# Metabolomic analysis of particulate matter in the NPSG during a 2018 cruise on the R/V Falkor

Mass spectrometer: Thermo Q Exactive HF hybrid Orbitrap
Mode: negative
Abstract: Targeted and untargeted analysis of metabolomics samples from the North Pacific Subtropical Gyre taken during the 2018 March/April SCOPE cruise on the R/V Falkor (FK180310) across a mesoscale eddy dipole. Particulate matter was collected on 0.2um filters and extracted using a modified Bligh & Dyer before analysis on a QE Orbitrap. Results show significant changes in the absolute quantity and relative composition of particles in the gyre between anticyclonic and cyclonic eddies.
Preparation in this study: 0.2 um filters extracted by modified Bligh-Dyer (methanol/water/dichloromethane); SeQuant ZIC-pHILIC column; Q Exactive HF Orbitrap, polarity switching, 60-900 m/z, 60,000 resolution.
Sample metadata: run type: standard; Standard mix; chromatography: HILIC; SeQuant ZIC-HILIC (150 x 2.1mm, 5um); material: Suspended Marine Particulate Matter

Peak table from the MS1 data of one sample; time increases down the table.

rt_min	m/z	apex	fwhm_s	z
15.93	61.027	2.6e5	33	-
15.93	61.036	1.6e5	16	-
15.93	78.918	1.3e5	7	-
15.93	256.947	1.2e5	73	-
15.93	129.091	1.1e5	35	-
15.93	96.976	9.6e4	8	-
15.95	148.051	6.2e5	33	-
15.95	190.073	1.4e5	24	-
15.95	100.039	1.0e5	8	-
15.95	194.969	7.4e4	5	-
15.98	166.054	8.2e4	8	-
15.99	61.001	6.0e5	5	-
15.99	61.009	1.7e5	23	-
15.99	99.044	1.1e5	14	-
16.02	311.398	8.6e4	10	-
16.02	83.993	7.1e4	6	-
16.05	96.969	1.3e5	7	-
16.07	61.027	2.6e5	21	-
16.07	134.985	1.2e5	39	-
16.07	174.067	1.2e5	8	-
16.10	95.979	1.2e5	14	-
16.10	214.080	7.5e4	10	-
16.10	194.969	6.9e4	6	-
16.11	136.051	6.4e5	11	-
16.11	148.051	6.4e5	7	-
16.11	122.035	6.3e5	8	-
16.11	171.067	5.7e5	7	-
16.11	150.066	5.7e5	5	-
16.11	133.051	5.4e5	6	-
16.11	81.045	4.9e5	11	-
16.11	163.062	4.8e5	11	-
16.11	123.055	4.4e5	8	-
16.11	107.043	4.2e5	10	-
16.11	175.062	4.2e5	10	-
16.11	162.066	3.6e5	9	-
16.11	107.024	3.6e5	10	-
16.11	93.008	3.6e5	8	-
16.11	90.009	3.5e5	9	-
16.11	187.062	3.1e5	5	-
16.11	149.046	3.1e5	6	-
16.11	160.051	2.9e5	10	-
16.11	146.035	2.8e5	5	-
16.11	124.051	2.7e5	6	-
16.11	137.035	2.7e5	5	-
16.11	198.078	2.6e5	5	-
16.11	133.040	2.6e5	8	-
16.11	173.046	2.6e5	7	-
16.11	173.083	2.4e5	8	-
16.11	119.024	2.4e5	12	-
16.11	161.046	2.2e5	12	-
16.11	172.062	2.1e5	8	-
16.11	89.013	2.0e5	13	-
16.11	94.029	1.9e5	6	-
16.11	166.061	1.9e5	9	-
16.11	201.078	1.9e5	6	-
16.11	135.055	1.8e5	19	-
16.11	150.030	1.8e5	8	-
16.11	203.093	1.7e5	10	-
16.11	116.024	1.6e5	13	-
16.11	96.056	1.5e5	10	-
16.11	111.019	1.5e5	9	-
16.11	310.898	1.4e5	13	-
16.11	185.082	1.3e5	8	-
16.11	123.019	1.2e5	8	-
16.11	140.046	1.2e5	5	-
16.11	184.062	1.2e5	5	-
16.11	152.046	1.1e5	7	-
16.11	156.056	9.9e4	6	-
16.11	161.082	9.1e4	23	-
16.13	92.024	5.9e5	5	-
16.13	113.034	1.5e5	14	-
16.13	134.071	1.4e5	9	-
16.13	80.916	1.4e5	44	-
16.13	249.970	1.3e5	23	-
16.13	210.078	1.1e5	5	-
16.13	89.023	9.4e4	10	-
16.13	200.094	9.1e4	5	-
16.14	63.999	1.6e5	9	-
16.14	61.004	1.5e5	7	-
16.16	164.046	1.3e5	6	-
16.17	143.107	2.2e5	20	-
16.19	208.949	1.5e5	43	-
16.20	207.953	1.2e5	24	-
16.20	134.984	1.1e5	16	-
16.22	121.028	1.2e5	10	-
16.22	134.985	1.0e5	20	-
16.25	60.957	2.9e5	33	-
16.25	60.975	1.7e5	9	-
16.25	142.962	8.2e4	12	-
16.28	346.872	1.1e5	12	-
16.28	310.898	1.0e5	8	-
16.29	61.004	1.7e5	8	-
16.29	73.028	1.5e5	13	-
16.29	80.011	1.2e5	11	-
16.29	312.398	9.0e4	7	-
16.31	227.327	1.8e5	29	-
16.31	61.009	1.6e5	36	-
16.32	166.054	7.7e4	5	-
16.32	171.138	7.7e4	14	-
16.35	60.870	6.1e5	20	-
16.37	116.927	5.3e5	24	-
16.37	60.967	5.2e5	10	-
16.37	61.017	4.5e5	10	-
16.37	78.918	1.1e5	10	-
16.38	94.963	1.1e5	16	-
16.40	125.035	4.2e5	4	-
16.40	138.066	2.9e5	15	-
16.40	150.030	1.8e5	7	-
16.40	134.071	1.8e5	15	-
16.40	67.029	1.7e5	12	-
16.40	135.030	1.5e5	31	-
16.40	133.059	1.5e5	33	-
16.40	191.057	1.4e5	35	-
16.40	311.898	1.4e5	21	-
16.40	176.046	1.2e5	9	-
16.40	191.093	1.2e5	9	-
16.41	114.935	4.2e5	5	-
16.41	95.979	1.6e5	28	-
16.41	157.997	1.5e5	36	-
16.41	60.974	1.3e5	18	-
16.44	66.009	5.7e5	10	-
16.44	133.040	2.4e5	18	-
16.44	201.078	1.7e5	23	-
16.44	185.082	1.5e5	11	-
16.44	160.062	1.4e5	8	-
16.44	121.028	1.4e5	32	-
16.44	183.067	1.3e5	24	-
16.44	110.043	1.2e5	42	-
16.46	158.007	1.2e5	36	-
16.46	76.997	1.1e5	33	-
16.47	174.940	1.5e5	38	-
16.47	84.008	1.4e5	36	-
16.47	204.089	1.2e5	14	-
16.47	228.089	1.2e5	11	-
16.47	209.009	1.2e5	7	-
16.47	166.054	1.0e5	20	-
16.49	312.397	1.2e5	10	-
16.50	108.019	4.2e5	8	-
16.50	86.024	3.5e5	17	-
16.50	110.035	3.5e5	14	-
16.50	96.008	1.7e5	26	-
16.50	140.046	1.5e5	13	-
16.50	85.028	9.5e4	4	-
16.52	107.024	4.9e5	7	-
16.52	162.067	3.5e5	24	-
16.52	166.061	2.0e5	18	-
16.52	164.046	2.0e5	16	-
16.52	173.083	1.9e5	15	-
16.52	184.062	1.9e5	27	-
16.52	165.077	1.6e5	19	-
16.52	161.082	1.5e5	33	-
16.52	123.019	1.5e5	12	-
16.52	210.078	1.5e5	31	-
16.52	94.029	1.4e5	24	-
16.52	73.028	1.2e5	10	-
16.52	230.104	1.1e5	7	-
16.52	120.019	1.0e5	8	-
16.52	151.062	9.7e4	8	-
16.55	114.935	5.5e5	148	-
16.56	172.062	2.5e5	23	-
16.56	116.024	2.2e5	16	-
16.56	216.089	2.2e5	17	-
16.56	96.056	2.0e5	36	-
16.56	174.067	1.9e5	9	-
16.56	108.039	1.5e5	15	-
16.56	188.057	1.3e5	22	-
16.56	196.062	1.3e5	14	-
16.56	179.057	1.2e5	8	-
16.56	200.057	1.2e5	8	-
16.56	119.060	1.1e5	35	-
16.56	242.105	1.0e5	10	-
16.56	159.030	1.0e5	8	-
16.56	311.398	9.7e4	9	-
16.56	135.970	8.6e4	8	-
16.58	89.023	8.7e4	11	-
16.60	560.876	1.5e5	22	-
16.60	107.933	1.1e5	19	-
16.61	125.899	1.5e5	43	-
16.61	203.093	1.5e5	14	-
16.61	108.056	1.4e5	18	-
16.61	143.035	9.6e4	8	-
16.64	113.034	1.7e5	26	-
16.64	60.974	1.7e5	19	-
16.64	139.050	1.6e5	13	-
16.64	138.030	1.6e5	38	-
16.64	310.898	1.3e5	10	-
16.64	157.000	9.8e4	33	-
16.66	129.091	8.9e4	25	-
16.72	80.964	3.5e5	25	-
16.72	93.033	3.4e5	88	-
16.72	123.019	1.8e5	17	-
16.72	174.067	1.7e5	11	-
16.72	171.138	1.1e5	14	-
16.73	61.036	1.9e5	30	-
16.73	61.009	1.5e5	45	-
16.73	193.073	8.3e4	7	-
16.75	60.967	5.8e5	8	-
16.75	61.017	4.4e5	19	-
16.75	225.089	1.2e5	15	-
16.75	169.051	8.6e4	7	-
